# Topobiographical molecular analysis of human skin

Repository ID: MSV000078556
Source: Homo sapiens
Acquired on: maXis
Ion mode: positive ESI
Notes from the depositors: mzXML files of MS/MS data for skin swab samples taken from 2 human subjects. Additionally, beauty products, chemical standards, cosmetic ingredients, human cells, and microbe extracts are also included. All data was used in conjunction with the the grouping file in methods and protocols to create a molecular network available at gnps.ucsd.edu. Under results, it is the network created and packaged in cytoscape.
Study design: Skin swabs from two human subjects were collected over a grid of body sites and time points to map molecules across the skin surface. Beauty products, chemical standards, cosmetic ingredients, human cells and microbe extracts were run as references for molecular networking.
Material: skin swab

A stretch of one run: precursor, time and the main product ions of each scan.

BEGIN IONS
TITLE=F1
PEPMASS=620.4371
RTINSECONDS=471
117.093 3
122.064 3
133.085 6
171.137 3
210.120 3
311.293 100
312.296 20
313.301 4
325.200 3
383.305 3
393.220 4
463.265 5
485.253 3
514.688 3
611.910 11
612.414 10
612.927 5
614.076 4
614.391 5
617.335 5
617.424 4
620.428 79
END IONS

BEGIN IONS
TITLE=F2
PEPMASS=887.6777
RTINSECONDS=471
115.110 48
117.090 15
159.140 8
173.153 100
174.156 21
175.132 14
175.158 6
231.194 89
232.199 10
233.177 13
289.239 18
290.237 8
291.217 9
347.280 13
348.279 7
365.291 6
383.308 8
423.328 6
463.272 12
523.382 7
599.458 7
887.664 12
END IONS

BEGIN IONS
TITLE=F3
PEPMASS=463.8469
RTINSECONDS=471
115.110 16
117.090 5
173.153 17
175.131 5
185.132 13
214.154 12
231.196 5
232.203 7
233.174 6
243.175 11
272.193 9
289.237 8
298.738 6
301.214 4
383.312 100
384.316 26
385.316 5
452.848 13
453.354 14
455.326 35
455.828 21
456.330 10
END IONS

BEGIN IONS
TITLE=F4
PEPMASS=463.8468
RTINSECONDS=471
115.110 17
117.090 8
173.153 29
174.155 7
175.133 9
185.133 16
214.153 21
231.193 18
233.176 8
243.175 17
272.195 12
301.224 8
383.312 100
384.315 30
452.851 37
453.346 16
455.327 78
455.830 29
456.329 9
456.834 12
461.360 10
463.841 51
END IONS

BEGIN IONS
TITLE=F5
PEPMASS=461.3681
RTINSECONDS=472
115.112 17
173.151 29
174.159 8
175.130 9
214.153 24
231.197 27
233.172 10
241.199 13
243.173 34
269.721 9
272.194 15
301.217 14
361.329 28
362.332 18
379.361 11
383.310 94
384.315 33
452.850 71
453.352 50
453.847 23
455.326 100
455.825 28
END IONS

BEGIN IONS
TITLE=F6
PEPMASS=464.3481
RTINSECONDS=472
115.111 19
117.091 23
118.093 7
173.152 49
174.156 6
175.129 10
185.133 12
189.150 6
214.152 8
231.196 19
232.198 11
233.176 11
243.176 8
249.202 6
289.238 7
291.220 6
297.276 6
370.260 7
383.310 100
383.406 6
384.313 34
385.316 7
END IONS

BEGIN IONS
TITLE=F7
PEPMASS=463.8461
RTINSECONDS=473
115.111 24
173.152 80
174.158 10
185.134 21
214.154 46
231.196 20
233.172 15
243.175 28
269.718 14
272.195 11
301.218 12
347.280 17
383.311 76
384.316 19
444.339 15
452.848 41
453.351 30
453.852 11
455.327 100
455.827 76
456.335 12
461.362 17
END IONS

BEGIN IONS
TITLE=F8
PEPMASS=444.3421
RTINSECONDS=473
115.111 33
117.089 95
118.093 17
153.091 20
173.154 44
174.141 15
174.160 21
175.132 100
176.132 15
203.164 13
231.153 14
231.193 15
233.173 45
234.176 15
291.216 41
349.258 33
350.261 13
361.334 27
362.335 18
407.296 23
427.335 21
441.315 21
END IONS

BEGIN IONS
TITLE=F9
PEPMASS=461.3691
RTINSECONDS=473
115.111 74
117.089 32
133.084 20
173.153 100
174.155 20
185.136 17
214.153 56
231.193 33
243.178 36
269.717 37
272.197 40
361.330 34
362.328 29
378.354 16
379.359 15
383.311 99
384.319 22
452.847 99
453.352 48
453.850 24
455.325 95
455.828 67
END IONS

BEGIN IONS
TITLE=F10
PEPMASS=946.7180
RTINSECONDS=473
107.049 2
109.100 4
117.093 2
133.084 4
174.125 2
225.146 2
269.712 2
274.138 2
339.325 3
349.966 2
361.341 2
373.248 2
383.311 2
453.331 2
482.381 2
485.251 2
486.271 5
499.347 2
584.155 2
929.682 6
930.683 5
946.705 100
END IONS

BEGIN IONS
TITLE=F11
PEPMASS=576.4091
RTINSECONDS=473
99.043 4
133.086 5
209.104 3
252.128 3
311.294 100
312.245 3
312.298 31
313.302 4
337.106 3
395.222 3
405.257 3
436.212 3
536.879 3
543.292 3
567.888 31
568.042 3
568.389 26
568.890 9
570.366 9
570.870 11
570.987 4
576.401 90
END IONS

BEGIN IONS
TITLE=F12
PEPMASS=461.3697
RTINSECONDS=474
115.111 18
117.091 25
173.153 59
175.130 13
185.134 26
214.155 46
215.144 13
231.197 16
243.173 52
272.192 14
301.213 18
329.183 14
361.322 33
383.312 52
451.841 18
452.851 65
453.347 34
454.321 15
455.328 100
455.829 49
456.324 19
461.363 13
END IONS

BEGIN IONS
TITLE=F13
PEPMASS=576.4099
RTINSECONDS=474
95.046 6
115.075 6
199.139 6
207.017 7
216.014 8
229.141 6
258.162 6
311.292 98
312.298 19
313.300 10
381.746 7
429.268 7
483.411 6
491.331 7
567.891 19
568.388 19
570.371 8
570.864 11
571.362 6
574.312 8
574.382 6
576.402 100
END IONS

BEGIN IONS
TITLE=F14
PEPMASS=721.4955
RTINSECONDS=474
159.119 5
169.078 6
227.203 6
228.130 6
298.732 5
311.294 5
333.201 6
333.763 5
335.815 7
337.099 6
338.352 6
381.105 7
387.287 6
447.251 5
576.301 7
576.831 6
601.421 6
625.499 5
703.483 5
719.439 5
719.512 12
721.487 100
END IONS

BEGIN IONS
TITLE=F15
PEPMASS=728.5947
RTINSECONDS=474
91.047 10
131.086 9
133.092 8
197.117 10
217.067 8
233.145 8
309.249 10
336.402 12
337.102 12
339.314 8
357.338 10
366.135 8
406.013 8
466.351 9
517.335 9
560.842 8
661.482 11
683.529 12
691.941 9
725.013 8
726.543 9
728.587 100
END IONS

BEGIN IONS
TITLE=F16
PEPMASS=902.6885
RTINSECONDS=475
115.110 13
116.116 4
117.089 6
118.093 4
133.084 5
159.139 5
173.152 45
175.131 5
231.194 32
232.197 7
233.173 6
289.236 20
347.277 6
348.281 6
349.260 3
405.320 4
407.306 4
885.655 4
886.648 6
887.662 16
888.668 10
902.679 100
END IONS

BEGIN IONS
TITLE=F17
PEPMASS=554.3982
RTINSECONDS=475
101.057 6
107.969 4
109.102 4
111.045 6
133.084 8
183.095 4
189.164 4
251.104 4
311.293 100
312.295 16
340.165 4
471.364 10
472.372 4
515.364 7
516.372 4
545.878 25
546.378 15
546.871 9
547.399 5
548.352 10
548.864 11
552.421 6
END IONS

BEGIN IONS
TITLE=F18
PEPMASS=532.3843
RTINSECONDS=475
111.042 6
133.083 4
157.118 4
199.098 4
245.138 6
311.292 100
312.295 31
313.292 6
315.691 6
443.363 6
516.399 5
523.861 31
524.362 19
524.860 11
526.342 30
526.844 13
527.341 4
529.286 6
529.354 4
530.285 5
530.352 5
532.379 55
END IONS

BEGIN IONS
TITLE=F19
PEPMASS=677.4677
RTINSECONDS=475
176.151 4
193.107 5
227.131 5
265.167 4
293.157 4
299.169 4
301.236 4
313.293 4
329.184 4
337.105 4
349.256 4
365.131 9
366.139 8
372.238 4
448.307 4
474.319 4
520.319 4
546.327 4
592.870 4
602.211 4
675.459 9
677.461 100
END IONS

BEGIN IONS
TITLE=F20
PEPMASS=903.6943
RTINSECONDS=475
115.075 12
115.111 30
117.088 26
133.086 17
173.151 52
175.133 23
177.111 15
191.163 16
217.179 13
231.166 11
231.193 100
232.199 23
233.169 29
289.237 30
291.212 14
347.279 22
405.323 12
463.365 12
887.662 47
888.665 16
889.667 14
900.610 14
END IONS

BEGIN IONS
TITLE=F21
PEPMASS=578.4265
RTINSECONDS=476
105.037 4
119.082 6
193.087 4
199.139 8
243.177 4
266.132 4
266.168 4
267.279 5
311.293 89
312.299 23
313.296 10
314.311 5
339.728 5
548.397 4
569.906 12
570.407 13
571.415 4
572.385 9
575.440 9
576.309 4
576.403 10
578.418 100
END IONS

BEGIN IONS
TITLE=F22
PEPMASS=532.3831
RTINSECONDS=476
111.083 7
114.136 9
129.061 7
133.085 11
177.111 7
235.150 7
262.208 7
311.293 100
312.296 25
319.741 7
399.329 9
450.409 16
451.423 8
516.376 7
523.607 7
523.859 41
524.366 30
526.333 14
529.277 80
529.360 14
530.282 27
530.340 9
END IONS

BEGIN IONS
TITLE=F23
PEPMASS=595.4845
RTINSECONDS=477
133.084 81
141.109 14
177.110 71
221.139 23
225.255 22
265.164 30
283.172 20
311.294 20
313.309 52
314.309 21
327.205 23
353.214 13
357.333 40
366.267 13
371.227 100
372.228 16
507.308 13
507.426 13
515.386 22
529.274 13
551.448 35
553.453 13
END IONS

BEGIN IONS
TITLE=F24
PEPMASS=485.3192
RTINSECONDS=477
109.066 5
117.974 6
133.087 5
137.129 5
163.096 7
168.177 5
177.110 13
180.925 5
195.120 28
232.129 10
267.270 6
285.236 6
311.294 16
339.284 10
340.285 9
354.844 6
405.192 8
405.354 100
406.356 14
407.367 8
449.377 6
482.369 7
END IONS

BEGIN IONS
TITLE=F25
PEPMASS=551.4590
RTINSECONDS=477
110.101 13
127.148 14
133.085 100
141.161 26
177.112 44
265.164 31
269.282 24
309.194 17
309.277 15
311.293 32
312.293 14
313.308 17
314.318 20
327.200 90
329.204 17
357.337 29
427.336 82
428.342 32
464.402 16
507.291 26
507.417 21
549.379 14
END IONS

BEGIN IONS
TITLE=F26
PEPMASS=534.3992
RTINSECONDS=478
117.093 3
133.084 9
157.122 6
233.178 4
267.267 3
311.293 84
312.296 22
320.747 2
393.256 3
451.413 4
509.294 3
525.877 33
526.379 22
526.880 8
527.379 3
528.357 15
528.859 10
531.271 4
531.412 9
531.899 5
532.418 12
534.392 100
END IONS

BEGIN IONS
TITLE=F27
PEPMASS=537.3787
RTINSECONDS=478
133.084 4
157.120 4
233.172 5
293.205 4
299.237 4
311.293 100
312.296 30
313.297 4
443.374 4
461.276 4
525.877 15
526.381 27
526.882 11
528.355 13
529.017 4
529.359 6
531.894 13
532.398 5
532.894 8
534.391 32
534.891 34
535.395 16
END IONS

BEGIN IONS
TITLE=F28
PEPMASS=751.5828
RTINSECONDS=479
115.111 7
117.089 3
133.086 3
166.126 2
173.152 12
174.141 3
175.134 2
231.197 4
233.174 4
265.257 3
291.221 3
299.289 3
429.280 2
445.307 3
663.455 2
743.055 5
743.539 3
744.555 3
747.510 3
749.408 2
749.512 5
751.573 100
END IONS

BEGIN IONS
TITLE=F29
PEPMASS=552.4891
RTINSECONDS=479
127.146 3
133.084 13
134.092 2
177.111 6
221.135 4
225.261 2
269.278 4
283.175 6
311.295 3
313.308 9
327.198 7
357.334 7
427.339 6
428.345 4
471.362 3
507.297 3
507.425 16
508.301 4
508.426 7
528.000 2
550.637 2
552.483 100
END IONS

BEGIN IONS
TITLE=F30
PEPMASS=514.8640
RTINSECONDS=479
137.092 3
177.089 5
177.112 3
219.093 3
232.132 3
290.115 3
298.169 3
311.293 100
312.297 21
365.769 3
429.237 3
484.347 3
503.291 3
503.866 29
504.368 8
504.870 9
505.374 4
506.341 18
506.846 8
507.349 4
512.378 28
512.879 15
END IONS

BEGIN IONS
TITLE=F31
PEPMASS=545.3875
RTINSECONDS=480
141.106 4
147.123 4
157.019 4
157.121 5
163.032 4
165.001 4
199.129 4
206.135 5
223.134 4
233.148 4
239.146 4
261.183 4
292.222 4
293.137 4
429.276 4
449.386 8
450.395 5
514.332 4
542.389 5
543.359 5
543.415 4
545.380 100
END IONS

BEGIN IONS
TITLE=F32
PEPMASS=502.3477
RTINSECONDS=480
108.140 3
121.030 3
125.099 4
177.110 6
181.120 3
195.122 9
196.122 6
203.147 4
209.118 3
211.236 3
223.140 3
267.269 3
311.294 23
312.304 4
351.191 3
405.355 100
406.360 27
407.360 7
422.380 6
427.339 3
487.388 4
500.385 4
END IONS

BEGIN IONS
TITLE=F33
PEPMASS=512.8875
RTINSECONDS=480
131.077 4
133.085 6
151.080 6
221.131 4
311.293 100
312.296 24
313.294 5
377.210 5
381.315 5
409.261 5
428.342 5
431.309 6
466.275 5
502.890 5
503.864 27
504.370 16
506.340 19
506.848 9
507.330 6
507.851 5
509.456 7
512.882 29
END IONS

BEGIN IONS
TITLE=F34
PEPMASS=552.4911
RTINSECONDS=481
125.066 30
129.091 30
141.113 31
161.094 31
163.091 30
211.132 31
238.958 33
283.177 41
284.186 30
311.185 31
328.190 30
329.213 37
427.334 43
429.338 31
471.363 99
472.363 39
507.420 100
508.433 31
528.487 36
528.994 57
537.418 39
550.254 34
END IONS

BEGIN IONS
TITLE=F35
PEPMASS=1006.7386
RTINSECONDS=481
139.148 8
149.090 7
159.114 9
191.123 7
252.182 8
309.200 7
309.280 7
311.293 100
312.300 20
452.975 7
502.341 12
529.268 18
530.287 10
573.303 11
624.356 8
875.565 10
958.713 7
989.680 12
1003.675 11
1004.641 11
1004.685 15
1006.726 76
END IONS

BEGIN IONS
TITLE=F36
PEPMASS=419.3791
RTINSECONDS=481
91.051 5
97.103 4
107.067 9
113.128 4
117.092 4
127.146 15
131.070 5
133.085 28
141.163 8
151.095 15
177.112 23
178.117 5
195.121 100
196.125 12
251.844 5
269.288 5
313.307 9
324.225 5
357.335 5
358.335 5
375.345 6
405.361 9
END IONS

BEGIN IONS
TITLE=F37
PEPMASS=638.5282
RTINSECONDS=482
107.970 9
133.084 20
150.102 9
152.155 9
173.117 9
177.111 14
221.143 22
239.145 11
240.179 8
265.165 17
283.261 12
340.327 13
371.227 30
372.234 8
384.362 10
387.325 8
415.263 9
453.373 9
559.413 9
621.491 100
622.496 44
623.499 19
END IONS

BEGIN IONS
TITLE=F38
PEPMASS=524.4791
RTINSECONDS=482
105.071 21
123.083 21
189.162 21
199.140 19
229.133 19
248.113 18
283.259 65
284.263 25
285.269 23
310.281 24
313.309 22
337.276 21
341.262 20
405.228 28
446.394 21
477.289 19
478.279 21
502.970 19
503.315 20
507.423 100
508.431 46
509.434 36
END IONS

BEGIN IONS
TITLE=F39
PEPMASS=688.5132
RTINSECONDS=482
110.072 12
135.047 18
159.119 17
161.121 14
190.101 14
198.072 12
199.011 12
215.132 12
227.164 11
321.100 12
360.031 11
375.182 14
384.248 15
471.360 25
499.045 15
518.312 13
538.419 11
561.416 12
679.425 11
684.559 24
686.452 12
688.503 100
END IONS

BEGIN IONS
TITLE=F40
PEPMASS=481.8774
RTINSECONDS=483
115.111 39
117.090 27
173.152 92
174.157 21
203.159 14
214.155 26
231.194 41
232.195 22
233.172 21
269.718 28
272.194 22
289.237 33
291.213 17
298.742 27
327.756 15
347.279 20
365.286 14
405.315 26
406.327 14
463.398 100
464.404 52
479.383 14
END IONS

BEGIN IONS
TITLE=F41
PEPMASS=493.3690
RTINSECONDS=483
115.110 42
173.152 53
214.154 28
231.194 30
233.173 16
243.176 17
269.718 11
272.195 21
289.234 14
299.239 10
301.219 16
481.868 59
482.373 55
482.875 18
483.370 17
484.347 100
484.848 42
485.352 18
490.383 14
490.881 15
491.389 9
493.362 80
END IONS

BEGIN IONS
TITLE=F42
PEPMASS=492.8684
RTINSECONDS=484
115.111 29
117.090 10
173.153 64
174.155 8
214.154 20
231.193 17
233.175 11
243.175 21
269.718 14
272.196 12
289.238 9
298.739 17
301.218 9
481.869 65
482.371 41
482.874 11
484.348 60
484.850 44
485.350 12
490.386 20
490.884 19
492.861 100
END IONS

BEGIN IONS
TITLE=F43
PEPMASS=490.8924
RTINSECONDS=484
115.111 32
117.090 13
173.152 51
175.130 13
214.154 17
231.194 17
233.173 11
243.174 21
269.718 18
272.196 16
289.234 12
298.739 13
301.218 8
327.759 13
481.870 100
482.372 52
482.874 24
483.374 10
484.348 78
484.849 33
485.350 18
490.886 25
END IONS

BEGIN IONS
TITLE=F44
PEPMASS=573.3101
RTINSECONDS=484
110.097 6
133.083 6
136.123 7
142.936 22
149.097 6
171.108 6
180.086 7
189.171 7
199.103 7
219.016 6
219.140 6
241.998 6
337.098 6
383.363 7
450.372 6
483.276 6
494.440 38
495.434 12
538.405 6
567.917 7
571.384 9
573.303 100
END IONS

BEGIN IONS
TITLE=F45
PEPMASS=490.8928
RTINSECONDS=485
115.112 27
117.090 8
173.152 59
174.156 7
214.154 19
231.194 30
233.172 12
243.175 22
269.719 11
272.196 19
289.237 8
298.739 8
301.218 7
330.239 7
347.279 10
481.870 100
482.371 47
482.872 14
484.346 75
484.850 35
485.352 12
490.889 19
END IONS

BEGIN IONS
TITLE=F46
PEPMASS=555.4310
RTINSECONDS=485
129.086 5
141.068 5
197.115 6
217.102 5
225.880 5
231.161 5
231.191 5
247.059 5
269.180 5
291.122 6
340.315 5
421.330 5
471.353 11
472.371 28
473.376 9
518.474 5
528.980 5
533.443 5
535.445 10
552.477 7
553.427 6
555.423 100
END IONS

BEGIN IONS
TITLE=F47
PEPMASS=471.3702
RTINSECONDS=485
101.061 8
115.073 18
115.112 27
116.114 10
117.090 100
118.095 14
133.085 7
145.119 8
173.153 37
174.160 12
175.132 70
176.136 9
177.142 8
233.175 43
234.178 7
251.187 7
283.178 7
291.218 14
293.223 7
299.251 7
426.997 6
469.309 11
END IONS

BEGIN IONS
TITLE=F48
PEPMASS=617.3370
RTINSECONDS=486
99.076 39
142.938 61
183.106 39
197.156 37
203.028 37
213.110 37
231.195 35
234.166 46
239.087 39
243.125 40
249.176 39
257.042 42
265.101 37
311.210 44
449.312 42
449.385 40
497.378 88
513.373 96
529.272 40
538.473 100
613.440 37
614.421 42
END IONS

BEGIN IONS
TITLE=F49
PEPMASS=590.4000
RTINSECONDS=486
114.104 6
120.034 6
137.959 6
155.126 6
221.131 7
227.197 10
252.188 7
260.037 7
275.159 7
283.177 7
289.164 7
291.213 8
299.293 9
325.214 7
335.247 6
493.408 74
495.343 7
510.434 100
511.439 33
512.441 14
515.393 22
577.460 10
END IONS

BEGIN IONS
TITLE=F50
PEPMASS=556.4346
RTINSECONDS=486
93.067 9
133.081 11
141.993 10
209.121 9
217.190 9
238.221 11
282.248 10
283.153 17
307.172 14
313.285 23
327.207 12
404.220 10
471.362 12
472.353 17
475.397 10
491.858 11
506.392 10
539.383 10
546.048 10
553.460 10
554.302 10
556.427 100
END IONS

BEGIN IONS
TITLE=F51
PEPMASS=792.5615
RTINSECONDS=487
133.083 6
135.047 6
160.988 6
166.129 6
269.160 7
302.206 6
309.280 7
312.300 8
313.304 12
314.297 10
427.786 6
437.358 6
449.322 8
507.271 12
541.218 6
673.481 7
772.573 9
788.591 23
789.172 8
789.503 8
789.600 9
792.551 100
END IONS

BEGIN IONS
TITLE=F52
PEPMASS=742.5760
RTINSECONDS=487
115.111 4
117.090 5
133.083 3
173.153 10
175.133 3
177.113 3
214.154 5
231.194 5
233.174 4
241.199 3
243.176 4
289.239 3
308.241 2
311.294 76
312.296 21
313.297 2
405.315 2
723.569 2
725.540 19
726.543 9
727.543 3
742.567 100
END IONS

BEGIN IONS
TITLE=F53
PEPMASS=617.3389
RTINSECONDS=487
107.006 3
117.090 4
135.070 3
141.112 3
142.938 10
151.033 3
193.131 3
195.058 6
240.127 3
244.127 4
312.266 3
497.380 11
498.383 8
513.373 5
515.384 3
537.441 3
538.376 3
538.465 20
539.469 5
540.467 4
598.639 3
617.330 100
END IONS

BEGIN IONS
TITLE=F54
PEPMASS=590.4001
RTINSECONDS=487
109.085 3
113.134 4
124.991 5
133.084 4
177.084 4
177.112 4
235.064 4
271.281 4
284.179 4
310.281 4
337.080 4
411.278 4
425.921 3
493.408 67
494.410 22
510.435 100
511.435 22
512.447 8
515.396 11
552.882 4
587.375 4
588.473 6
END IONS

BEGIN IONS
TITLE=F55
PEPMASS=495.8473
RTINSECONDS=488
115.111 23
173.153 30
174.156 9
175.132 7
185.134 11
214.151 18
231.198 15
243.175 35
272.196 15
273.163 7
283.174 7
289.236 11
301.218 13
330.743 8
369.256 9
389.254 7
484.346 61
484.852 32
485.350 26
492.861 100
493.359 57
493.863 39
END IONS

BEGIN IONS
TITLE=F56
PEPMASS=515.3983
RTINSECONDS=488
91.049 30
105.034 28
123.039 34
139.078 30
143.016 31
166.090 34
182.036 33
235.125 30
241.145 34
243.159 33
291.162 33
297.220 85
298.739 31
325.264 30
326.258 36
340.289 31
353.261 30
455.301 30
489.251 30
512.003 33
512.401 100
513.354 91
END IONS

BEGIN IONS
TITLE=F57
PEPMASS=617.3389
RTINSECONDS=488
117.090 14
133.082 20
142.938 30
157.124 14
195.059 18
239.081 18
243.121 30
265.095 31
292.216 15
449.233 14
449.381 15
466.320 14
497.380 70
498.401 23
513.375 43
537.379 33
537.445 26
538.465 68
539.466 100
564.425 15
572.919 18
615.409 19
END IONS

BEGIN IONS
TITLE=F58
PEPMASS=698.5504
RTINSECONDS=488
95.084 4
110.105 3
125.094 3
133.084 3
175.131 5
177.109 4
186.123 4
233.173 6
257.179 3
311.292 100
312.297 32
313.299 3
473.140 4
494.365 3
603.440 5
617.326 3
665.499 4
681.512 31
682.512 10
684.509 3
686.996 3
694.993 6
END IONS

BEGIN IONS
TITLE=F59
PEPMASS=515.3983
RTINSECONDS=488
105.029 37
109.099 34
125.061 27
125.096 27
135.046 30
153.053 27
177.089 100
179.084 29
184.037 27
211.085 29
216.089 29
225.107 31
230.098 27
267.154 27
338.201 27
343.299 27
346.893 36
384.329 31
512.394 90
513.178 30
513.353 84
513.398 47
END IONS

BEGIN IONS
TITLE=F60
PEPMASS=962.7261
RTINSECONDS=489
115.109 2
117.090 1
159.138 1
173.154 6
175.131 3
231.196 4
232.198 1
289.240 2
291.219 1
311.295 1
347.277 4
405.323 1
421.219 1
523.384 1
617.325 1
623.334 2
657.487 1
867.589 1
868.598 1
945.708 2
960.714 3
962.734 100
END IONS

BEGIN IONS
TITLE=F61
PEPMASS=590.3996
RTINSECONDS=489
104.112 6
135.116 5
177.110 9
215.208 5
283.172 16
299.294 10
300.299 7
314.261 5
369.714 6
441.325 6
493.408 98
494.408 25
510.437 100
511.439 23
512.431 7
515.385 21
533.463 5
542.381 8
551.422 6
552.881 7
577.465 17
587.430 6
END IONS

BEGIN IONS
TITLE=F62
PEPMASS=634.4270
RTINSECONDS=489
95.086 6
133.083 5
142.095 5
144.002 5
177.110 6
178.115 5
250.197 7
265.167 6
299.292 6
537.435 41
538.438 18
550.335 5
554.460 100
555.463 40
556.470 17
559.416 20
582.875 7
585.855 5
596.899 5
603.345 6
626.324 7
632.469 8
END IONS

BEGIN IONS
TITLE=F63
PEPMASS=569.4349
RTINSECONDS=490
115.073 15
127.146 11
141.117 12
157.120 16
206.140 10
233.176 17
235.162 9
244.099 10
261.707 16
402.352 11
469.179 10
493.411 13
528.383 12
528.888 13
529.405 10
539.780 10
560.916 100
561.416 39
561.923 17
562.420 10
563.401 10
569.430 82
END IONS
